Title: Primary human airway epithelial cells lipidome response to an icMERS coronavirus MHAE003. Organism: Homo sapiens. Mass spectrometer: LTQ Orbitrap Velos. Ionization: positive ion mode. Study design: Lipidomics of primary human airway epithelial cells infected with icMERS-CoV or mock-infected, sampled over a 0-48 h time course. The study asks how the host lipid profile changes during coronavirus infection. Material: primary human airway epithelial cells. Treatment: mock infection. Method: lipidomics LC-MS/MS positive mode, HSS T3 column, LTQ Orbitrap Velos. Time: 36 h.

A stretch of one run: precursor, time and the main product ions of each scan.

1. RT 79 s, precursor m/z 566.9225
strong (>30%): 526.0140 548.9477
medium (5-30%): 183.1960 201.2569 282.3199 285.2220 340.1006 407.1247 422.2376 435.1392 437.2893 447.3206 469.3589 469.9625 477.2996 482.1597 503.6833 504.3366 507.1728 509.4431 522.4199 523.2776 532.1606 544.9569 545.5660 549.8188 550.4302 557.9610

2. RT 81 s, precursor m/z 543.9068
strong (>30%): 481.3957 483.9652 499.1901 509.4842 525.6821 526.5538 527.2161
medium (5-30%): 141.0202 207.2115 253.1977 297.1525 328.2480 355.3260 383.3467 404.7654 405.3922 419.4199 445.4135 446.2870 459.9680 461.7864 465.9029 468.3488 480.5116 496.1970 500.1700 508.0985 536.1057

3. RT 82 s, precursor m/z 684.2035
strong (>30%): 221.0842 225.0428 341.0178 355.0701 359.0285 429.0882
medium (5-30%): 149.0448 167.0557 223.0629 239.0948 281.0512 285.0094 299.0618 400.9845 475.0013
weak (<5%): 135.0632 162.9278 175.8959 225.7400 324.9817 358.9323 417.0705 418.9954

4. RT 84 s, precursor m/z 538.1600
strong (>30%): 149.0448 281.0507 283.0481 299.0618 300.0622 301.0587 417.0344
medium (5-30%): 150.0438 151.0414 167.0551 169.0524 221.0835 223.0647 225.0587 239.0969 282.0510 343.0159 344.9752 345.9780 346.9742 359.0287 361.0256 415.0374 416.0357 505.0996
weak (<5%): 241.0900 341.0191 360.0286

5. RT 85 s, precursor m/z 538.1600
strong (>30%): 505.1512 521.1469
medium (5-30%): 281.0350 283.0386
weak (<5%): 282.1299 504.1176

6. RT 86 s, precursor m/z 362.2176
strong (>30%): 99.0520 149.0213 247.0746 303.0293 345.1091
medium (5-30%): 265.2035 291.0074 300.1034 303.7916 305.1562 307.1828 318.1668 335.3174 345.9419
weak (<5%): 123.1522 153.0773 154.9287 224.8730 232.2284 243.2929 272.3426 281.2488 289.1417 301.1886 317.0874 320.9936 323.0390 328.1127

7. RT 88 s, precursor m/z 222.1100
strong (>30%): 162.0347 163.1837 178.1938 204.1839 205.1357
medium (5-30%): 108.0741 108.9614 119.1291 137.0047 139.1840 153.1075 164.1192 165.1606 166.1630 181.1042 186.0216 214.1025
weak (<5%): 122.0959 123.9171 194.1611

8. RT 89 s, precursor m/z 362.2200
strong (>30%): 232.2099 299.2993 315.9784 317.2340 318.2455 320.9832 327.2623 344.2014 345.1514
medium (5-30%): 101.0252 113.1486 160.0817 237.9916 243.1131 253.2343 258.2155 264.2051 274.2498 281.3312 288.2743 289.1149 292.0325 299.9387 302.3299 309.1109 319.0717 320.2881 346.2268

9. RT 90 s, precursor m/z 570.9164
strong (>30%): 431.0779 511.0636 514.3016 526.0233 527.1576 552.2677 553.2726 554.0933 561.8733
medium (5-30%): 259.2377 406.3525 425.1883 427.4704 441.0631 453.1053 483.8303 507.2686 508.1071 508.9508 512.7290 513.4133 519.9555 520.6375 522.2778 535.2134 549.0049 554.7028 562.5784

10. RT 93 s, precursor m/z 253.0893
strong (>30%): 180.1933 196.1472 235.1903 236.2130
medium (5-30%): 140.1792 153.1795 154.1655 189.1602 193.2417 195.0921 211.1999
weak (<5%): 109.0312 123.1040 141.1019 141.9840 147.1499 151.1459 169.1108 197.0859 211.9958 217.9790 225.1642 236.8743

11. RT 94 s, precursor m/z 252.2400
strong (>30%): 153.1062 180.1642
medium (5-30%): 138.0837 140.1633 155.1322 195.2395 234.0953
weak (<5%): 180.9904 211.1318

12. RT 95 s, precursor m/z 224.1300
strong (>30%): 124.1140 138.0874 139.1401 152.1853 164.1224 181.8762 206.2213
medium (5-30%): 98.0216 112.0298 114.0726 121.0215 148.1255 149.1888 153.1577 165.1369 165.9086 177.0315 178.0141 182.9566 188.0632 189.0192 192.2371 207.0754 208.0106
weak (<5%): 118.0788 123.0940 127.0843 179.8808

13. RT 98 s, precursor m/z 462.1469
strong (>30%): 445.1412
medium (5-30%): 381.3509 399.2459 417.2010 444.1345
weak (<5%): 157.1455 169.0919 209.1262 255.3093 332.3142 359.3200 364.1045 400.1030 401.2080 402.0186 402.8685 406.2838 427.0825 443.1843 446.0132

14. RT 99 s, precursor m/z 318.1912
strong (>30%): 156.8506 255.1513 258.1022 300.1086 301.1691
medium (5-30%): 99.1234 111.0922 113.0927 125.1686 143.1474 185.1559 187.1709 189.1808 199.1370 203.2086 214.0863 218.9575 233.0712 237.2202 241.1729 246.0788 256.2680 259.2113 265.1028 275.8892 283.1542 290.2567
weak (<5%): 274.9131

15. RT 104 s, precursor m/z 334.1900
strong (>30%): 97.0417 113.0477 131.0772 171.0789 270.9695 275.1118 289.1807 316.2011 317.1707
medium (5-30%): 101.0425 115.0792 123.1125 141.0906 149.0567 169.1578 214.9411 235.8860 243.1546 253.2130 267.1714 271.8811 273.9821 290.0063 291.0422 292.0512 298.1196 299.1996 306.9288

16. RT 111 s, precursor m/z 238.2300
strong (>30%): 124.0933 139.0739 166.1126
medium (5-30%): 113.0207 136.1266 154.1939 155.0750 178.1445 179.2239 180.0289 181.2101 182.1206 195.1959 196.0718 196.9966 197.8666 220.1872 221.2607
weak (<5%): 81.0609 101.0688 124.9985 140.0829 151.0189 222.1779

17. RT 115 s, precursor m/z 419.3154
strong (>30%): 275.0852 293.2004 359.0615 361.3245 375.1205 376.9018 401.0863 401.9769
medium (5-30%): 137.1246 148.9902 196.9659 214.2147 269.2662 279.1386 281.2095 298.1716 300.8979 316.3081 319.7851 321.0802 345.1057 346.9252 356.2380 360.2085 374.2451 376.0585 378.3187 384.1108

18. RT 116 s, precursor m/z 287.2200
strong (>30%): 177.0765 245.2717 269.2292 270.2481
medium (5-30%): 128.9212 133.1453 141.0947 155.1407 160.1842 169.1115 171.1115 185.1804 189.1889 195.1147 197.0115 202.1622 213.2558 214.9358 224.8644 226.9511 228.0798 241.2846 242.2029 242.8214 244.2852 247.0654 251.2029
weak (<5%): 219.1176

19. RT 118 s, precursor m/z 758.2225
strong (>30%): 149.0446 281.0506 299.0613 341.0175 355.0698 359.0287 415.0366
medium (5-30%): 90.9904 91.1067 103.1175 167.0556 169.0082 184.0741 208.0244 221.0834 225.0423 239.0966 240.7785 285.0090 335.1425 344.9778 357.3417 429.0840 503.1179 517.8967 581.5472 638.0723 708.5781

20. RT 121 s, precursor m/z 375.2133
strong (>30%): 295.2895 313.1643 331.2550 358.1465 359.1465
medium (5-30%): 101.0373 155.1660 157.0835 169.1877 211.1103 246.1942 271.1956 273.1331 284.7830 286.0758 288.2045 292.1839 293.2676 299.2876 303.3369 316.1960 317.0359 318.9654 329.2580 335.0395 340.6961 341.3416 346.2758

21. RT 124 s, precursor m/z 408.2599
strong (>30%): 278.2373 345.2083 363.2245 390.2395 391.1977
medium (5-30%): 97.1026 99.0090 113.0818 123.0549 139.0534 169.0908 215.1913 271.1931 279.1450 311.0431 320.3029 323.0565 335.1194 348.1016 349.0209 351.1432 364.1052 365.0878 366.9913 373.2055 379.2851 385.0326 400.3035

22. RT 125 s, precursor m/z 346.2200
strong (>30%): 283.2136 301.2240 329.2361
medium (5-30%): 113.0650 141.1449 167.0991 183.1718 251.1711 261.1392 272.2202 286.0335 287.0984 288.0263 300.1935 302.0685 303.1689 304.9704 311.2472 328.2194 330.1051
weak (<5%): 195.1242 197.0955 227.1133 235.1627 238.0296 240.1700 289.9785 295.3467

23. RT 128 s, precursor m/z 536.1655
strong (>30%): 149.0448 281.0511 299.0616 415.0363
medium (5-30%): 167.0554 221.0843 223.0632 239.0948 341.0180 344.9762 359.0284
weak (<5%): 225.0426 326.9658 355.0705 503.1064

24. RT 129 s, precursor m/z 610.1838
strong (>30%): 285.0093 355.0696
medium (5-30%): 149.0447 167.0555 221.0841 239.0947 281.0508 299.0614 400.9849 415.0359 418.9948
weak (<5%): 225.0426 344.9769

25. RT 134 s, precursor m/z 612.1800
strong (>30%): 355.0695 356.0699 357.0670
medium (5-30%): 149.0448 167.0558 221.0842 222.0852 223.0813 239.0946 241.0910 281.0507 283.0478 285.0093 286.0098 287.0063 299.0614 300.0620 301.0591 402.9824 417.0338 420.9941
weak (<5%): 151.0410 240.0944 282.0485 346.9752 400.9803 416.0367 418.9945

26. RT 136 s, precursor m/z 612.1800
strong (>30%): 355.0618 356.0392 357.0747
medium (5-30%): 221.0915 579.2122 594.1440 595.2735
weak (<5%): 223.1419 281.0319 282.0091 283.0543 371.1638 372.1697 373.2152 417.1504 580.5668

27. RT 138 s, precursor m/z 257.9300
strong (>30%): 257.9320
medium (5-30%): 98.9756 104.1080 104.1125 113.0599 136.9325 162.9309 192.8889 214.9504 214.9648 223.1312

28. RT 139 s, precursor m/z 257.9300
strong (>30%): 216.9764 241.1619
medium (5-30%): 141.1263 169.1974 170.1812 173.1597 181.1664 197.0947 198.2160 211.1136 213.1821 214.0580 215.1633 239.1098
weak (<5%): 113.0760 127.0932 151.1010 153.0184 155.0592 159.1447 183.1332 196.1894 199.1785 200.1376 212.1397 221.2545 228.1902 242.0221

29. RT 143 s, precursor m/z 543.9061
strong (>30%): 383.4109 463.3682 481.2119 499.2062 508.5164 525.3306 526.2142 527.1931
medium (5-30%): 185.0627 255.3004 283.2420 355.3759 404.0701 409.2856 427.4455 430.8753 435.3028 439.2924 441.1264 445.2898 449.3884 462.4666 469.3149 477.7371 484.2039 499.9508 509.4606 528.6176

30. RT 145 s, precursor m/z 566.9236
strong (>30%): 506.8769 525.9534 548.3738 549.3024 550.0899
medium (5-30%): 253.1862 271.1425 376.0120 409.0941 420.3588 427.0415 436.3799 437.2029 439.3076 481.2209 497.3953 504.3335 505.1592 507.9347 508.7761 521.0095 522.1194 522.9617 524.0197 531.4977 551.0280 558.1495 559.0217

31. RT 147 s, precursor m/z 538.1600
strong (>30%): 149.0448 281.0512 283.0480 299.0614 300.0618 301.0585 417.0344
medium (5-30%): 150.0438 151.0411 167.0554 169.0519 221.0840 223.0647 239.0941 282.0512 328.9635 343.0168 344.9755 345.9771 346.9742 359.0280 360.0302 361.0256 415.0366 416.0388
weak (<5%): 222.0846 505.1016 521.0926

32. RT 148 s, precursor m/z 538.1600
strong (>30%): 505.1624 521.1591
medium (5-30%): 281.0081 282.0204 283.0045 520.3112
weak (<5%): 504.2896 530.1882

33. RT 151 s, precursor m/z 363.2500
strong (>30%): 99.0635 247.1752 265.1255 345.4192
medium (5-30%): 149.0308 183.0142 246.2678 290.7752 291.9719 300.1348 303.0352 318.1655 319.1817 327.1713 335.3288 344.6988 346.1866
weak (<5%): 206.8851 219.0911 229.2028 244.1349 274.0014 281.2115 282.2723 284.0810 285.1796 303.9661 354.7956

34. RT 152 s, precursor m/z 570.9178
strong (>30%): 507.3247 511.0776 525.2186 526.0609 529.9844 552.6136 553.3866 554.2642
medium (5-30%): 155.1414 245.0917 253.0868 329.3939 398.9032 431.1038 441.4987 448.0959 473.0923 481.1539 498.6702 512.0056 523.2815 527.1046 528.8793 535.4405 536.4818 538.5020 539.2403 561.9277

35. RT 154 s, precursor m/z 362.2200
strong (>30%): 232.1605 299.2283 317.0990 327.2574 344.2177 345.1604
medium (5-30%): 109.1429 191.0934 215.0425 227.0392 229.2856 232.8387 239.2192 243.1076 246.2459 251.0839 264.0726 267.1850 272.2269 281.1251 288.1929 290.1896 302.0930 315.2717 318.1172 320.8097 335.0116 339.3607

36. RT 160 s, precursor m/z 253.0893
strong (>30%): 235.1655
medium (5-30%): 138.1237 139.1780 140.1396 153.0906 180.1884 181.1699 193.2299 195.1175 196.1951 197.1555 207.1693 211.2006 217.2371 236.2473
weak (<5%): 123.1388 141.1621 147.1385 151.1083 154.1488 189.0999 225.1331 234.1602

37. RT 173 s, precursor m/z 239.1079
strong (>30%): 133.0478 221.0758
medium (5-30%): 89.0551 131.0450 151.0679 155.0664 177.0725 179.2065 181.0855 193.1310 203.1352 211.1641
weak (<5%): 123.0844 137.1535 139.1310 149.1422 161.1395 163.1434 165.2086 183.2122 195.1186 197.1681 207.1802 221.9288

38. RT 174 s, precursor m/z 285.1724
strong (>30%): 239.1689 267.1199
medium (5-30%): 183.0688 197.0617 221.1048 229.0766 249.1239 268.0348
weak (<5%): 140.1111 151.0931 155.0449 179.1055 203.1167 207.1184 211.0990 223.1583 225.1219 231.1212 266.2828

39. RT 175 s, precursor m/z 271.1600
strong (>30%): 225.1656 252.2020 253.1627
medium (5-30%): 140.1452 153.1020 158.0981 167.1206 169.0831 179.1954 197.1353 206.2089 207.2027 209.2562 210.1780 211.1523 215.0680 224.2192 234.1891 235.2095 251.2137
weak (<5%): 170.0981 190.1960 195.1604 205.1866 217.1591 225.9608 233.1423 254.0865

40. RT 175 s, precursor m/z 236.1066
strong (>30%): 236.1048
medium (5-30%): 97.0888 154.1228 178.0628 219.1021
weak (<5%): 112.0759 114.0915 138.1279 146.0813 150.0316 177.0551 190.0632 218.0926 218.1168

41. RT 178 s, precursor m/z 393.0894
strong (>30%): 337.0121
medium (5-30%): 374.2408 375.2119 376.2333 384.1131
weak (<5%): 329.2414 330.2725 347.1854 348.2483 349.1878 357.2481 361.2208 384.7537

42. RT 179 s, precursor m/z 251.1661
strong (>30%): 233.1328
medium (5-30%): 123.0692 149.0504 163.1448 189.1438 191.0549 195.1044 205.1519 207.1475 209.1101 215.1121 223.1547 234.0573
weak (<5%): 109.0558 119.0846 137.0694 151.0476 153.0741 165.1765 167.1577 173.1649 175.1035 177.1259 179.1110 181.0956 187.1341 193.0936

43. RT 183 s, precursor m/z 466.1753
strong (>30%): 179.0465 393.0854 409.1165 410.1205 466.1815
medium (5-30%): 97.0650 99.0442 103.0387 123.0803 133.0855 149.0376 161.0357 180.0504 214.2076 223.1386 231.0780 234.9584 337.0230 353.0511 403.2489 449.1487
weak (<5%): 115.9383 137.9747 142.9361 296.0599

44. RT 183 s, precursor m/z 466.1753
strong (>30%): 449.2399
medium (5-30%): 409.2027 410.2082 448.5154 457.2230 457.8369
weak (<5%): 403.2972 420.3495 421.3601 447.5261 458.4755

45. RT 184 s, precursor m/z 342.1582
strong (>30%): 324.2180 325.1540
medium (5-30%): 212.9518 279.2693 286.2068 297.1905
weak (<5%): 195.0984 201.0867 239.1837 240.1177 251.2858 256.1815 267.2547 281.1723 282.1735 298.1356 306.2129 307.2961 310.2347 323.2527 325.9371

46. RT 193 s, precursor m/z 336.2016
strong (>30%): 101.0800 169.0899 251.1584 301.2259 318.1616 319.2533
medium (5-30%): 97.0986 109.1440 123.0892 139.0284 201.0439 265.2220 269.2968 273.0803 278.2343 283.1151 291.2025 294.2503 300.2463 306.1414
weak (<5%): 99.0328 131.1237 155.1610 255.1701 261.2552 276.2084 295.1982 304.2628

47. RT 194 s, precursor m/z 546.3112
strong (>30%): 500.3889 501.3567 528.3674 529.3892
medium (5-30%): 123.0377 425.3540 443.2814 458.3808 465.4479 469.3689 477.2376 479.3558 483.4010 493.3358 499.3742 502.2878 511.2314 514.2985 534.7145 537.2810 538.0029
weak (<5%): 165.0882 181.1153 215.1105 415.3379 503.4167 512.2255 523.8960

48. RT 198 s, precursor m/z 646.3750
strong (>30%): 276.2452 482.2646 564.2906 565.2283 611.5369 629.5827
medium (5-30%): 215.2136 254.1801 353.4166 386.3087 390.4696 421.2726 439.3062 458.3522 464.2053 481.1877 483.1351 502.1422 532.5210 537.4699 563.5963 570.0627 586.2621 587.4041 588.3071 595.3724 600.2550 613.0317

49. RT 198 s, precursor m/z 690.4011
strong (>30%): 527.2097 609.1703 673.5730
medium (5-30%): 525.4881 526.4274 608.3767 611.5890 630.2181 631.2343 655.5939
weak (<5%): 177.1812 257.1713 339.1773 445.2130 502.2701 503.1933 505.5449 514.0875 573.2319 603.4095 607.6655 616.3818 623.6171 632.2469 656.4811 657.7672 674.1855 681.6469

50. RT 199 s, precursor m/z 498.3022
strong (>30%): 333.9829 416.0744
medium (5-30%): 267.1599 269.0374 298.1949 335.0180 350.8934 368.2878 417.0627 424.2628 433.0569 438.2465 439.3168 480.4003 487.0808
weak (<5%): 168.0618 169.1814 208.1696 234.1698 295.1169 333.0900 346.3758 366.3053 376.2042 415.0260 420.3180 454.3333 490.4132

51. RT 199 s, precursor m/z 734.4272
strong (>30%): 160.0342 324.0402 325.0236
medium (5-30%): 161.0180 175.0345 186.9957 187.8646 215.1275 242.0368 243.0214 259.1552 264.3193 268.9976 364.2066 464.8431 501.3966
